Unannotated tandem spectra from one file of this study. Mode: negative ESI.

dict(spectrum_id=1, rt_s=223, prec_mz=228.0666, peakList=[(228.0666,100)])

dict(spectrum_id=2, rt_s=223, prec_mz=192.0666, peakList=[(136.0403,51),(192.0665,100)])

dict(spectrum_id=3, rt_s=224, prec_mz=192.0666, peakList=[(136.0404,53),(192.0667,100)])

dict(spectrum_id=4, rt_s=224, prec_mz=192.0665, peakList=[(192.0664,100)])

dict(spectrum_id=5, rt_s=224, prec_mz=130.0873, peakList=[(130.0872,100)])

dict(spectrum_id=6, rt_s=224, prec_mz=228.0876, peakList=[(84.0454,50),(156.0821,100),(184.0770,62)])

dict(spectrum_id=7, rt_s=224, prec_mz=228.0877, peakList=[(84.0455,59),(156.0820,100),(184.0768,48)])

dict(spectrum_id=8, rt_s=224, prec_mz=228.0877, peakList=[(84.0454,68),(156.0821,100),(184.0770,48)])

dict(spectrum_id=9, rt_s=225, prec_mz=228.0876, peakList=[(130.0873,4),(200.1292,100),(201.1325,11),(228.0877,4)])

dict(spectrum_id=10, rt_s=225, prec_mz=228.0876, peakList=[(84.0453,69),(156.0817,100),(184.0765,51)])

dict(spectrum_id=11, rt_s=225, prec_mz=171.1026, peakList=[(171.1026,100)])

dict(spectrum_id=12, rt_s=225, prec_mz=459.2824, peakList=[(459.2823,100)])

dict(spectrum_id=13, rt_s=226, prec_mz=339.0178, peakList=[(259.0613,32),(339.0182,100)])

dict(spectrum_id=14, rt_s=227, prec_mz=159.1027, peakList=[(59.0135,100),(159.1026,18)])

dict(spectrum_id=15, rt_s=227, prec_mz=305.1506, peakList=[(305.1506,100)])

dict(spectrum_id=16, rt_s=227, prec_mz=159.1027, peakList=[(155.1078,60),(159.1027,100)])

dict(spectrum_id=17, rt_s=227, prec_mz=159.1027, peakList=[(59.0136,100),(159.1027,20)])

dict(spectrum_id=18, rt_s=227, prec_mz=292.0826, peakList=[(292.0826,100)])

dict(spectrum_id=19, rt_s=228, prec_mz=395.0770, peakList=[(395.0769,100)])

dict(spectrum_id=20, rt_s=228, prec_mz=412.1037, peakList=[(412.1035,100)])

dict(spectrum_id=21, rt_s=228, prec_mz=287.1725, peakList=[(287.1725,100)])

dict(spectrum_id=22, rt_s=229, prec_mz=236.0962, peakList=[(236.0962,100)])

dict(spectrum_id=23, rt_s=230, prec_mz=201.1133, peakList=[(201.1133,100)])

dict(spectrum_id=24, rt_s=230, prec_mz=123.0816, peakList=[(123.0815,100)])

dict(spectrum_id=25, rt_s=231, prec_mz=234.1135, peakList=[(234.1137,100)])

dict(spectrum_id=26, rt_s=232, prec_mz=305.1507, peakList=[(174.9563,28),(305.1505,100)])

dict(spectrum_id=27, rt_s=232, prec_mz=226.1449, peakList=[(226.1449,100)])

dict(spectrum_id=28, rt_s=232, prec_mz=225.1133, peakList=[(181.1236,100),(225.1135,13)])

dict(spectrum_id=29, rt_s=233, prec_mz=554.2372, peakList=[(554.2371,100)])

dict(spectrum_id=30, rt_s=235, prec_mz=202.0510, peakList=[(202.0511,100)])

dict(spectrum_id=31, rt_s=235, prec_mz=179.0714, peakList=[(179.0714,100)])

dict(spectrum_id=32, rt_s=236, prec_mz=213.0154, peakList=[(179.0714,100),(180.0747,11),(186.1136,17),(213.0154,41)])

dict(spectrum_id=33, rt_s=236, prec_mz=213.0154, peakList=[(197.9920,100),(213.0154,77)])

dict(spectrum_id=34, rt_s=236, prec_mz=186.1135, peakList=[(186.1135,100)])

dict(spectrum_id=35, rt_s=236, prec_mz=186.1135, peakList=[(124.0849,15),(186.1136,100)])

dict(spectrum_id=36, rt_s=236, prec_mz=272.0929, peakList=[(272.0928,100)])

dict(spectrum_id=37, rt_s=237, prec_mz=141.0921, peakList=[(141.0456,100),(141.0918,34)])

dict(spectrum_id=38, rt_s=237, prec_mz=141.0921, peakList=[(141.0921,100)])

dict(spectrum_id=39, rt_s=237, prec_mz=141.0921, peakList=[(141.0459,100),(141.0922,79)])

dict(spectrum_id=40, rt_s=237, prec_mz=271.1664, peakList=[(199.1817,31),(271.1669,100)])

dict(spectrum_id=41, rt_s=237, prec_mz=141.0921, peakList=[(141.0460,100),(141.0922,65)])

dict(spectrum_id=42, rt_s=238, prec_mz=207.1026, peakList=[(207.1026,100)])

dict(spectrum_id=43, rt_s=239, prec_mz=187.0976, peakList=[(125.0973,100),(187.0976,70)])

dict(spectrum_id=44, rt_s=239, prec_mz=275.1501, peakList=[(275.1501,100)])

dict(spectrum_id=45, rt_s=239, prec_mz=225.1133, peakList=[(181.1236,100),(225.1137,16)])

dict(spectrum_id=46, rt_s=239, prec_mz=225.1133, peakList=[(225.1131,100)])

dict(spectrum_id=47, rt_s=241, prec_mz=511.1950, peakList=[(511.1951,100)])

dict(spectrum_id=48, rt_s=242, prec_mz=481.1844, peakList=[(481.1845,100)])

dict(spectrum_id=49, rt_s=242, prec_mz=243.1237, peakList=[(225.1135,64),(243.1239,100)])

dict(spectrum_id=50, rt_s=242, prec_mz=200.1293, peakList=[(200.1293,100)])

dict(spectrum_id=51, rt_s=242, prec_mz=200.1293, peakList=[(158.1188,100),(200.1293,34)])

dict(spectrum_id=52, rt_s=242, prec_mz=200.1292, peakList=[(158.1187,100),(200.1292,24)])

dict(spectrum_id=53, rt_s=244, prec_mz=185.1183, peakList=[(73.0294,100),(185.1181,24)])

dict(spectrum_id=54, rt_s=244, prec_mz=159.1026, peakList=[(113.0973,100),(159.1028,93)])

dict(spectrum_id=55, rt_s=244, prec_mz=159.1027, peakList=[(113.0971,100),(159.1025,90)])

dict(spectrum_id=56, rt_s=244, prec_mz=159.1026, peakList=[(113.0974,100),(159.1028,54)])

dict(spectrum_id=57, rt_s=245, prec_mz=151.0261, peakList=[(151.0261,100)])

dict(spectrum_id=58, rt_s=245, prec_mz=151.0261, peakList=[(108.0204,24),(151.0263,100)])

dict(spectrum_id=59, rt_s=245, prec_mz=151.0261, peakList=[(108.0203,24),(151.0260,100)])

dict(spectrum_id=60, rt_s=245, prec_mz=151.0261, peakList=[(108.0203,62),(151.0259,100)])
